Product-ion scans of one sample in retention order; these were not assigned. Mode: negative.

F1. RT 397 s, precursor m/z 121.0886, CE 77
<pre>
121.089 : 100
42.728 : 4
</pre>

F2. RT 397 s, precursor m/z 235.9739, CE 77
<pre>
59.014 : 100
85.189 : 13
141.571 : 12
58.773 : 10
</pre>

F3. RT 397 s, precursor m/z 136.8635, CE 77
<pre>
136.863 : 100
93.046 : 5
61.056 : 5
</pre>

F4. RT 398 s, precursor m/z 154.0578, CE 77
<pre>
48.000 : 100
116.693 : 2
40.271 : 2
56.652 : 2
</pre>

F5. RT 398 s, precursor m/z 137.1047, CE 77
<pre>
137.105 : 100
44.057 : 3
119.063 : 3
</pre>

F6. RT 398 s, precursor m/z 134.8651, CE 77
<pre>
134.866 : 100
99.926 : 6
</pre>

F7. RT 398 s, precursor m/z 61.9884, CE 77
<pre>
61.988 : 100
45.994 : 7
</pre>

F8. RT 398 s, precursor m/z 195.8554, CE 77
<pre>
61.988 : 100
45.994 : 6
</pre>

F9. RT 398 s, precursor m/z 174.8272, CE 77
<pre>
174.829 : 100
106.036 : 3
47.774 : 3
105.521 : 3
59.171 : 3
96.771 : 3
57.827 : 3
</pre>

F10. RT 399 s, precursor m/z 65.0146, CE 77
<pre>
65.015 : 100
</pre>

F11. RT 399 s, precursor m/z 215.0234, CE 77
<pre>
215.024 : 100
96.960 : 41
80.917 : 27
78.919 : 18
170.130 : 16
</pre>

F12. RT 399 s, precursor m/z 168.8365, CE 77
<pre>
168.836 : 100
80.173 : 1
92.063 : 1
</pre>

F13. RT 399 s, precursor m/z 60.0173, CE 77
<pre>
60.017 : 100
59.014 : 1
</pre>

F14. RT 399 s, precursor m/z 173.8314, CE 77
<pre>
173.832 : 100
92.769 : 18
42.712 : 18
149.855 : 18
88.680 : 17
50.116 : 17
43.801 : 17
155.529 : 17
86.365 : 16
50.119 : 16
59.148 : 15
74.769 : 15
</pre>

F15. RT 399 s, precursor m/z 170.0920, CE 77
<pre>
153.066 : 100
170.092 : 59
134.866 : 50
72.009 : 35
</pre>

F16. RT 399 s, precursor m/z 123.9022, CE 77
<pre>
123.902 : 100
41.015 : 6
70.434 : 5
66.703 : 5
40.839 : 5
</pre>

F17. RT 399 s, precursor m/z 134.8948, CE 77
<pre>
134.895 : 100
99.926 : 13
116.050 : 4
</pre>

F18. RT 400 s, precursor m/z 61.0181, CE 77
<pre>
61.018 : 100
</pre>

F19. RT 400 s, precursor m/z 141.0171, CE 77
<pre>
59.014 : 100
</pre>

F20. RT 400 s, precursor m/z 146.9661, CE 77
<pre>
61.988 : 100
45.994 : 3
</pre>

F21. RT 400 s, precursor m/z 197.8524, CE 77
<pre>
61.988 : 100
45.994 : 6
197.852 : 3
</pre>

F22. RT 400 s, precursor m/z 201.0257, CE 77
<pre>
59.014 : 100
61.989 : 5
157.036 : 4
201.024 : 3
</pre>

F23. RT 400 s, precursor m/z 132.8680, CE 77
<pre>
132.868 : 100
57.913 : 2
40.022 : 2
</pre>

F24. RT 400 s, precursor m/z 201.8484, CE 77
<pre>
61.989 : 100
59.014 : 39
60.017 : 5
106.864 : 5
</pre>

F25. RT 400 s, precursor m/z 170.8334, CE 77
<pre>
170.834 : 100
76.911 : 1
</pre>

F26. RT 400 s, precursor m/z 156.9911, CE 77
<pre>
59.014 : 100
112.923 : 7
54.945 : 7
</pre>

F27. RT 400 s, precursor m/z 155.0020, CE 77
<pre>
43.474 : 100
84.841 : 93
72.349 : 87
83.563 : 87
132.032 : 86
48.229 : 82
</pre>

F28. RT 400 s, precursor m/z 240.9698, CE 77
<pre>
59.014 : 100
116.355 : 20
62.729 : 20
108.230 : 20
54.559 : 20
94.561 : 20
109.994 : 18
114.233 : 18
</pre>

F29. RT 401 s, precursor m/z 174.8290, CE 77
<pre>
174.829 : 100
142.875 : 2
48.025 : 2
65.381 : 2
65.777 : 2
</pre>

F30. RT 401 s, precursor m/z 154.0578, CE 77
<pre>
48.000 : 100
99.705 : 4
46.552 : 3
50.255 : 3
154.060 : 3
</pre>

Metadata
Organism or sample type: Escherichia coli
Mass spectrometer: Thermo Orbitrap Exploris 240
Preparation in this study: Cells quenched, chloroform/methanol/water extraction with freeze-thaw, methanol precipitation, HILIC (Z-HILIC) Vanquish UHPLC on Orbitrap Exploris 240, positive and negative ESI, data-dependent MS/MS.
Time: 0 h
Treatment: untreated growth control
Material: bacterial cell pellet
Strain: clinical isolate
Data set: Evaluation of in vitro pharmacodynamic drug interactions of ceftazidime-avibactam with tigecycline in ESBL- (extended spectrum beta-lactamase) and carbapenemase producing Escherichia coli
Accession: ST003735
